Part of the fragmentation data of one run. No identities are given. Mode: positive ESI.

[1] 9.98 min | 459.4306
109.9296(62)
171.0610(62)
263.1221(65)
278.0919(62)
283.2803(59)
319.2186(67)
393.1852(60)
403.3829(65)
441.2524(60)
457.3950(100)

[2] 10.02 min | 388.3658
122.0998(88)
132.9877(89)
134.9805(86)
138.0243(81)
141.0903(81)
148.1264(86)
149.1066(81)
198.9932(79)
275.1588(81)
287.1490(100)

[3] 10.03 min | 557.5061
149.0192(54)
158.9664(87)
216.9185(82)
224.1036(53)
515.4100(46)
516.3367(51)
555.3345(73)
555.3916(88)
555.4330(100)
555.4574(62)

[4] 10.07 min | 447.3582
207.0726(51)
226.9506(58)
331.2606(51)
401.2392(54)
427.2096(54)
445.2434(68)
445.2617(68)
445.2705(96)
445.3207(77)
445.3599(100)

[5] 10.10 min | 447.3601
107.9727(38)
123.0453(38)
149.0273(70)
158.9656(56)
205.1299(40)
309.2103(42)
362.1992(36)
375.2464(40)
445.2732(47)
445.3480(100)

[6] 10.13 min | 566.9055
158.9603(39)
226.9504(100)
240.2780(16)
254.1333(17)
282.3180(23)
284.2907(23)
563.3752(34)
564.3377(15)
564.3804(18)
565.3467(16)

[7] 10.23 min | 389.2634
115.0826(45)
149.0211(61)
197.0749(52)
245.1528(47)
292.1628(46)
329.2536(46)
331.1910(58)
332.1927(54)
332.2688(45)
387.2461(100)

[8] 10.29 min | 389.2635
121.0641(47)
163.0745(49)
184.1156(44)
223.0949(44)
241.0811(52)
276.1241(44)
303.1539(64)
341.1983(53)
387.1798(65)
387.2370(100)

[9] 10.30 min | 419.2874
123.0430(43)
185.1080(43)
277.1668(49)
293.1326(60)
307.2254(51)
334.1833(44)
374.0828(57)
417.2508(100)
417.2992(64)
417.3744(47)

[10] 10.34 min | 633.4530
158.9658(10)
226.9520(100)
309.1333(14)
433.2871(10)
521.3016(10)
630.5581(22)
631.4274(16)
631.4440(10)
631.4623(13)
631.5300(16)

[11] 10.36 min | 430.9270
123.0471(11)
158.9627(76)
177.1074(12)
195.1039(13)
226.9519(100)
227.9551(15)
294.9377(12)
320.2288(12)
429.2210(18)
429.2690(16)

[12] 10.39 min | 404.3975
91.0576(52)
110.1090(61)
125.1335(57)
135.0027(69)
214.0089(61)
237.1842(53)
250.1196(59)
275.1685(49)
371.9832(51)
402.4207(100)

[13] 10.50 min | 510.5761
254.2816(56)
256.2654(54)
282.3130(100)
284.2919(87)
286.3144(42)
492.5548(61)
493.5548(61)
507.5583(51)
508.3312(72)
508.5468(92)

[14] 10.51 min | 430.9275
158.9645(100)
193.0834(29)
226.9501(40)
309.2737(26)
371.2504(26)
413.2614(37)
414.1764(28)
429.1733(38)
429.2784(43)
429.3109(79)

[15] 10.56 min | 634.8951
158.9610(35)
181.0869(17)
225.0736(62)
226.9512(100)
227.9536(25)
228.9653(14)
362.2477(14)
494.5589(20)
631.5700(14)
632.5088(28)

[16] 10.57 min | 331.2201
101.0573(69)
109.0692(68)
121.0856(81)
150.0948(84)
201.0731(65)
240.2623(66)
260.0880(100)
260.1747(66)
267.2008(65)
329.1853(65)

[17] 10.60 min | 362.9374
90.9798(20)
151.0377(19)
158.9632(77)
179.1059(20)
223.0936(26)
226.9512(46)
240.0097(19)
289.1119(17)
361.2300(81)
361.2654(100)

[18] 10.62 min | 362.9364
153.0898(28)
158.9645(79)
159.0044(28)
226.9519(37)
295.1232(28)
307.0896(28)
345.2013(46)
361.2188(100)
361.2246(78)
361.2681(92)

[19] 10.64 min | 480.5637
123.1167(100)
225.1092(82)
226.2501(53)
228.2318(69)
242.2814(61)
249.1422(72)
436.4829(63)
477.4057(61)
478.1932(47)
478.4965(43)

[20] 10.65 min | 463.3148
177.0906(48)
203.0259(40)
242.2834(82)
246.1948(40)
363.2910(45)
377.1936(42)
415.2244(45)
438.2812(40)
461.2741(89)
461.2845(100)

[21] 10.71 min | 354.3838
99.0428(44)
112.1105(48)
116.1062(43)
163.1365(42)
177.1739(51)
185.1122(44)
201.0255(47)
284.2940(100)
301.6999(56)
336.3626(79)

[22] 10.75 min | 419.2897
205.0757(41)
249.1943(40)
289.2139(42)
290.1557(40)
293.1536(41)
371.2551(40)
375.2465(58)
401.2995(56)
417.2429(75)
417.2941(100)

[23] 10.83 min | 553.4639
109.0660(37)
181.0502(100)
182.0524(30)
199.0620(23)
254.2807(22)
282.3141(22)
492.5444(22)
550.6275(65)
551.3538(50)
551.6253(75)

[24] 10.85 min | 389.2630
141.1263(43)
149.0222(47)
165.0544(35)
172.9088(35)
219.0797(43)
261.1405(39)
285.1906(39)
296.1881(47)
341.1955(42)
387.2223(100)

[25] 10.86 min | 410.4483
99.0986(35)
133.1007(52)
145.1481(54)
158.1531(100)
161.0921(45)
172.1742(45)
175.1063(37)
241.1931(49)
345.3847(42)
368.3815(36)

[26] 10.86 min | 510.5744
254.2918(28)
258.2918(26)
333.2099(28)
390.3439(30)
396.4225(51)
441.3124(27)
492.5487(61)
507.3255(61)
508.3343(42)
508.5772(100)

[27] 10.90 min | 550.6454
254.2904(75)
268.1228(74)
282.3149(82)
283.3154(80)
295.1860(81)
378.2361(91)
464.5181(100)
492.5473(72)
548.3477(73)
548.3948(76)

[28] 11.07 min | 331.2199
91.0558(86)
123.0892(76)
150.0935(80)
184.1115(82)
209.1139(98)
218.0372(86)
276.1568(82)
283.1262(78)
298.1495(88)
329.1940(100)

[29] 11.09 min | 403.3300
190.0884(65)
215.1259(64)
237.1509(69)
290.0605(68)
317.2110(68)
333.1979(72)
337.1844(75)
375.1806(77)
401.2154(72)
401.2828(100)

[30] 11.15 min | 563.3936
49.9001(12)
158.9650(58)
226.9529(100)
243.9459(13)
282.3144(34)
284.3044(16)
294.7583(12)
510.5605(18)
561.3648(39)
561.4429(29)

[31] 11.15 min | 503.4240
115.0744(42)
121.0667(43)
153.0557(42)
321.1681(41)
500.5260(52)
501.2889(95)
501.3396(72)
501.3979(100)
501.4571(71)
501.5150(70)

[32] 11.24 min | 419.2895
233.1072(64)
265.1784(57)
277.1436(60)
293.1380(88)
319.1869(54)
361.1846(79)
368.2468(55)
417.2477(100)
417.2917(100)
417.3315(62)

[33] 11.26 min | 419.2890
125.0250(48)
150.0712(46)
173.1314(51)
263.1284(40)
360.2293(41)
389.3223(42)
416.4225(61)
417.2495(58)
417.2918(70)
417.4262(100)

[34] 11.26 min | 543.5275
135.0018(56)
161.1174(60)
165.0928(100)
193.0891(53)
226.9440(73)
249.1868(56)
485.3551(53)
541.3182(81)
541.4016(97)
541.4952(56)

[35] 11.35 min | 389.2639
149.1265(59)
167.1525(63)
219.0912(58)
273.1297(71)
283.1705(67)
303.2260(56)
319.2230(53)
323.1860(53)
331.1455(57)
387.2332(100)

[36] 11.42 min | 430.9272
90.9781(16)
136.9556(19)
137.0977(14)
158.9629(100)
226.9508(18)
248.1378(14)
263.1631(16)
372.0913(16)
429.2596(23)
429.2874(26)

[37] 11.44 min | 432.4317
111.0090(26)
158.9622(100)
226.9519(38)
234.1262(22)
296.1599(20)
302.2050(23)
307.2114(24)
318.9095(20)
328.2681(22)
375.2097(25)

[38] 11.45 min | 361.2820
125.0179(36)
158.9604(100)
161.0234(48)
164.9235(35)
179.0600(35)
207.1099(34)
226.9534(33)
235.0915(33)
302.1393(45)
359.2563(34)

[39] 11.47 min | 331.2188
109.1007(74)
162.0961(70)
167.9922(70)
197.0776(74)
221.0692(72)
236.1314(81)
261.1458(67)
263.1438(72)
275.1526(68)
287.1561(100)

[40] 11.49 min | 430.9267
134.8398(23)
158.9638(100)
226.9503(61)
261.0786(22)
342.1443(24)
373.2281(24)
387.2876(23)
429.2565(26)
429.2932(43)
429.3329(44)

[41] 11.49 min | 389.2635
121.1015(64)
193.0881(55)
235.1694(57)
261.1559(52)
263.1667(59)
277.1408(93)
295.1884(55)
331.1806(100)
333.1888(92)
387.3018(59)

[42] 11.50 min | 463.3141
137.0540(44)
184.9811(34)
307.9240(36)
325.1389(43)
373.2447(35)
403.2855(34)
407.2265(36)
461.2776(100)
461.3162(77)
461.3521(96)

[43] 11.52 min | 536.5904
158.1075(52)
247.1301(52)
254.2834(92)
282.3175(81)
284.2986(100)
495.2698(60)
534.3365(64)
534.3643(94)
534.3975(75)
534.5969(94)

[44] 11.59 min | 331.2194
104.9950(90)
124.0854(92)
186.1308(53)
192.1746(95)
205.0875(90)
240.2670(87)
241.2734(95)
252.7654(100)
313.1713(84)
329.1898(74)

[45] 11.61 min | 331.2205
92.0599(75)
134.1039(68)
137.0563(73)
185.1277(62)
220.1476(48)
252.7657(55)
308.7775(54)
329.0777(58)
329.1993(100)
329.3016(51)

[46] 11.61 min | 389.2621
188.9931(43)
194.0667(36)
235.0905(38)
270.1909(35)
273.1006(38)
296.2056(40)
304.2268(37)
312.1933(45)
373.2416(36)
387.2378(100)

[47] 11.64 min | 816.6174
150.1297(19)
151.1284(36)
153.1365(23)
226.9493(27)
319.1973(22)
323.2997(16)
685.4352(100)
686.4336(24)
813.6533(19)
813.7075(21)

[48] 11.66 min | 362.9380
158.9633(51)
179.1396(12)
226.9501(42)
226.9909(14)
252.1255(13)
278.1912(13)
303.1531(14)
361.2239(53)
361.2696(100)
361.3300(15)

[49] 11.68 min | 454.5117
212.2371(36)
225.0794(32)
226.2505(100)
240.2724(43)
254.2813(89)
258.2791(86)
259.2807(36)
329.1995(36)
436.4908(61)
437.4883(36)

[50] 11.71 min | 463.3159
126.1063(54)
261.0847(39)
373.2748(39)
375.3442(39)
403.2923(56)
444.3533(42)
460.3807(64)
461.2804(100)
461.3117(90)
461.3616(64)

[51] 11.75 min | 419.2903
121.1102(48)
123.0431(47)
125.1049(49)
176.0765(57)
193.0831(61)
329.1887(49)
361.2321(98)
404.2979(46)
417.2574(100)
417.3713(46)

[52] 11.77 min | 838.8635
158.9613(26)
226.9519(49)
227.9497(20)
247.8221(20)
294.9375(22)
362.9258(62)
430.9139(100)
431.9149(29)
498.8972(32)
522.6015(20)

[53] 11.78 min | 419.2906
293.1375(79)
320.2521(53)
331.2151(56)
361.2550(88)
372.2310(46)
393.1135(53)
401.2648(54)
401.2986(50)
417.2542(70)
417.2895(100)

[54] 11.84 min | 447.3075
107.9666(37)
177.0971(26)
259.0270(35)
346.2124(28)
350.8161(38)
445.2370(30)
445.2494(40)
445.2849(32)
445.3258(38)
445.3688(100)

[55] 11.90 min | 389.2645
121.9679(42)
151.1088(43)
193.0829(100)
233.1071(47)
262.1599(46)
314.3833(51)
323.2176(45)
340.7682(44)
371.1475(45)
387.2248(63)

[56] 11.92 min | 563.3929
158.9619(37)
226.9511(100)
282.3172(14)
284.2961(22)
285.2956(12)
321.2127(13)
404.1623(13)
561.2693(13)
561.3604(18)
561.4419(16)

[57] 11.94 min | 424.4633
123.0343(25)
152.1531(25)
158.9693(30)
172.1696(100)
205.1899(24)
221.1138(25)
256.1623(25)
364.1985(25)
371.1749(25)
397.1560(24)

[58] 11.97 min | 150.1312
106.0627(41)
117.0599(47)
119.0646(51)
120.0814(40)
121.0839(42)
133.0747(47)
134.0957(100)
136.0770(35)
136.1042(63)
150.1298(37)

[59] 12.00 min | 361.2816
93.0553(40)
123.0784(36)
158.9649(100)
177.0814(38)
188.9131(35)
205.0870(35)
205.1611(38)
301.1370(35)
317.1752(42)
359.2016(34)

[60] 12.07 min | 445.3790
107.9686(100)
121.0970(55)
178.9908(59)
195.0545(58)
235.1304(67)
347.2470(57)
385.2005(69)
443.1909(59)
443.2637(84)
443.3372(67)

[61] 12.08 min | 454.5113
113.0589(42)
198.2279(51)
230.2485(83)
254.2857(56)
256.2875(41)
259.2775(40)
286.2195(59)
436.4851(100)
437.4929(38)
452.4814(90)

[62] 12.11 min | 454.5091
123.1181(43)
169.1266(38)
173.0943(34)
179.0734(36)
226.2512(49)
237.1246(35)
257.1984(37)
386.1937(37)
436.4828(38)
452.4648(100)

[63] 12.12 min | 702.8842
158.9646(17)
226.9507(100)
267.1274(9)
294.9403(25)
362.9248(29)
364.9167(8)
430.9081(14)
671.3633(10)
699.5436(9)
699.6228(12)

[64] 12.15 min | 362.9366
158.9632(100)
226.9534(27)
297.1470(22)
305.1669(29)
331.2606(25)
360.2469(23)
361.1829(27)
361.2286(79)
361.2421(47)
361.2704(96)

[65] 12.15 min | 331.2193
101.8714(74)
131.0667(87)
142.0803(77)
171.1071(79)
186.1030(100)
191.1875(74)
221.0778(79)
233.0888(96)
306.1691(81)
307.1798(81)

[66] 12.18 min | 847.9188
158.9636(12)
213.1771(9)
226.9487(30)
415.2287(8)
424.4476(100)
425.4499(20)
522.5918(22)
523.5939(22)
844.6533(9)
845.6541(12)

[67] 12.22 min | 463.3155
158.9666(34)
237.0744(36)
239.1628(34)
283.1834(33)
307.1506(40)
335.2102(44)
401.2935(44)
461.2811(70)
461.3245(61)
461.3594(100)

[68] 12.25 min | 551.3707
254.2816(100)
268.2986(92)
282.3104(62)
284.2939(67)
464.5125(60)
492.5431(79)
506.5707(64)
507.5672(63)
535.5637(61)
549.6037(66)

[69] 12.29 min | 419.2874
45.0282(39)
193.0849(55)
195.0904(39)
244.1253(38)
249.1482(40)
331.3005(54)
381.2109(39)
417.2592(100)
417.2852(74)
417.3291(38)

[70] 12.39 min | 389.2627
167.1072(45)
181.1100(46)
213.1936(42)
303.1597(67)
321.1552(44)
347.2253(42)
370.2805(43)
387.2304(100)
387.2582(63)
387.3904(46)

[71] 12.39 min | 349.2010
123.0462(32)
149.0764(33)
151.1198(43)
155.0648(34)
167.1098(30)
194.1008(29)
228.1460(33)
289.1610(32)
291.1660(32)
347.2092(100)

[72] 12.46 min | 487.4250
209.1199(80)
259.2228(72)
291.2211(77)
371.1016(81)
385.3033(73)
386.2719(73)
425.3074(92)
427.2799(100)
485.2697(98)
485.3562(94)

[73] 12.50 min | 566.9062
158.9646(40)
226.9513(100)
282.3162(13)
293.1664(11)
362.9243(13)
563.3781(20)
564.3747(21)
564.6195(11)
565.3357(17)
565.3545(14)

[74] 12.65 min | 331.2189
109.0981(69)
119.0875(71)
192.0960(84)
193.0765(73)
207.1347(93)
229.1001(84)
263.1586(73)
274.2606(76)
275.1677(100)
284.1977(80)

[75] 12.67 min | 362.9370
95.9534(16)
158.9640(100)
226.9514(24)
263.2272(14)
295.1943(21)
297.1295(15)
303.1559(18)
305.2118(16)
361.2293(41)
361.2679(57)

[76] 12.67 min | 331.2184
132.9807(64)
133.0794(52)
133.0970(75)
178.1660(41)
229.1460(44)
249.1102(45)
273.1419(40)
275.1686(44)
313.2017(64)
329.1863(100)

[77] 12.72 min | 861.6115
226.9446(33)
439.8772(29)
522.5966(100)
523.5928(48)
524.5670(26)
857.6918(39)
858.6027(34)
858.6626(27)
858.7451(41)
859.6948(35)

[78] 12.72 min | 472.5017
116.0515(95)
172.1137(100)
249.1101(62)
277.1397(81)
322.1371(62)
335.1511(63)
407.2209(61)
415.2405(67)
457.3244(85)
470.3672(61)

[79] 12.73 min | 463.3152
111.0040(44)
162.1007(34)
242.2460(51)
335.1802(55)
390.2452(40)
401.3000(46)
461.2567(55)
461.2802(72)
461.3113(100)
461.3532(92)

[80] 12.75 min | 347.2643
121.0985(75)
158.0938(81)
178.9874(100)
222.1318(77)
236.1059(98)
277.1391(81)
289.1380(75)
291.1586(77)
321.1370(77)
344.7906(87)

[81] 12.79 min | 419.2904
119.0862(71)
159.0799(71)
171.0763(74)
221.0755(68)
319.2266(97)
338.8501(68)
349.1804(86)
359.1833(71)
403.1482(72)
417.2979(100)

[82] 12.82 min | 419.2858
189.0879(53)
227.7623(53)
251.1212(92)
331.2894(65)
332.9325(57)
359.2166(74)
375.1532(58)
417.2267(100)
417.2587(83)
417.3647(98)

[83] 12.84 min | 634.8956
158.9618(36)
226.9523(100)
227.9489(12)
228.9565(9)
294.9375(20)
321.2452(7)
362.9208(11)
403.3270(7)
430.9121(6)
520.5834(8)

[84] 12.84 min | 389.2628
161.0890(41)
169.1160(36)
179.0333(37)
222.8956(34)
253.1445(40)
319.1689(35)
329.1701(39)
332.1741(37)
333.2196(37)
387.2266(100)

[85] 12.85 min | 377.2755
177.0892(58)
190.0142(35)
198.0006(38)
235.1353(39)
236.9669(36)
241.0377(36)
249.0979(35)
291.1869(37)
316.1939(38)
375.2393(100)

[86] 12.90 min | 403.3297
123.0450(69)
153.0510(100)
158.9674(57)
191.0592(57)
210.1179(65)
219.1007(69)
283.2618(78)
301.0486(62)
401.2665(94)
401.3155(89)

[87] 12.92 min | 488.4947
139.0789(61)
158.9628(100)
186.1252(61)
217.1267(61)
285.2037(57)
334.7990(59)
401.3397(81)
413.2369(64)
486.3919(78)
488.4917(63)

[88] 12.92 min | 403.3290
163.1420(56)
209.0712(52)
247.1672(50)
269.1313(81)
333.1977(56)
343.1886(62)
401.2193(62)
401.2616(100)
401.3022(79)
403.3245(50)

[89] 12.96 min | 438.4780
175.1294(35)
186.1845(100)
200.1995(38)
215.2141(47)
242.2531(36)
244.2589(33)
278.8823(37)
295.1467(35)
371.1674(42)
436.2385(50)

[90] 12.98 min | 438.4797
109.1026(28)
111.1138(27)
137.0487(28)
186.1831(100)
187.1907(28)
214.2113(41)
242.2505(41)
371.1726(31)
374.1094(28)
395.1862(28)

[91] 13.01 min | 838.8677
226.9508(30)
242.9202(14)
294.9374(27)
297.0973(20)
335.2101(16)
362.9260(100)
364.9313(13)
430.9129(83)
498.9034(14)
835.6539(14)

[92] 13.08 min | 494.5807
158.9624(26)
226.1168(12)
226.9507(100)
319.7671(11)
408.3115(10)
431.2857(10)
433.3205(15)
471.7996(11)
492.2705(14)
492.3109(18)

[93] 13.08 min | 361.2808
90.9733(56)
124.0409(35)
125.0827(41)
158.9636(100)
174.0095(29)
178.9910(28)
219.8489(28)
293.1708(26)
307.1490(29)
359.2094(42)

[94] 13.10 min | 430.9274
158.9640(100)
179.1108(19)
183.1421(21)
198.0597(15)
226.9518(27)
305.1222(16)
355.1582(15)
375.2080(17)
429.2061(15)
429.2513(15)

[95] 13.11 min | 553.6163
216.9201(46)
226.9507(58)
246.8667(26)
254.2869(29)
269.2684(25)
282.3066(34)
508.5412(100)
509.5502(54)
550.3567(32)
551.3409(46)

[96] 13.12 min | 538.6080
193.0863(27)
254.2852(37)
265.2343(27)
282.3185(50)
283.3206(50)
286.3134(50)
481.8180(27)
535.3723(34)
536.4071(31)
536.6120(100)

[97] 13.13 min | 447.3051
106.9505(40)
158.9746(52)
226.9571(45)
242.9179(56)
292.1771(40)
427.2523(40)
444.2107(45)
445.2469(43)
445.3048(39)
445.3696(100)

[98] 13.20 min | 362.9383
149.0871(17)
158.9632(100)
159.0040(19)
159.9591(15)
226.9485(34)
227.9575(21)
235.1015(16)
244.1592(16)
252.1477(14)
361.2053(14)

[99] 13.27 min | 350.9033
139.0768(43)
200.9375(47)
214.9181(73)
229.9016(51)
232.9256(100)
250.9398(56)
252.8921(54)
282.9230(47)
290.1156(45)
349.1857(89)

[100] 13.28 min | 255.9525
89.9825(32)
96.9272(34)
96.9409(32)
122.1046(42)
140.9180(100)
141.9408(33)
156.8935(52)
158.9263(99)
194.9520(32)
241.1158(31)

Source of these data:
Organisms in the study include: Acropora, Porites
Acquired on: maXis
Preparation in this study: Tissue discs extracted in 70% methanol/30% water; Bruker maXis qTOF, water-acetonitrile gradient with 0.1% formic acid, 0.5 ml/min, positive mode data-dependent MS/MS.
Method: maXis qTOF positive mode
Extract: 70% methanol
Material: coral or algae tissue disc
Setting: Vostok island
Transect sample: E
Data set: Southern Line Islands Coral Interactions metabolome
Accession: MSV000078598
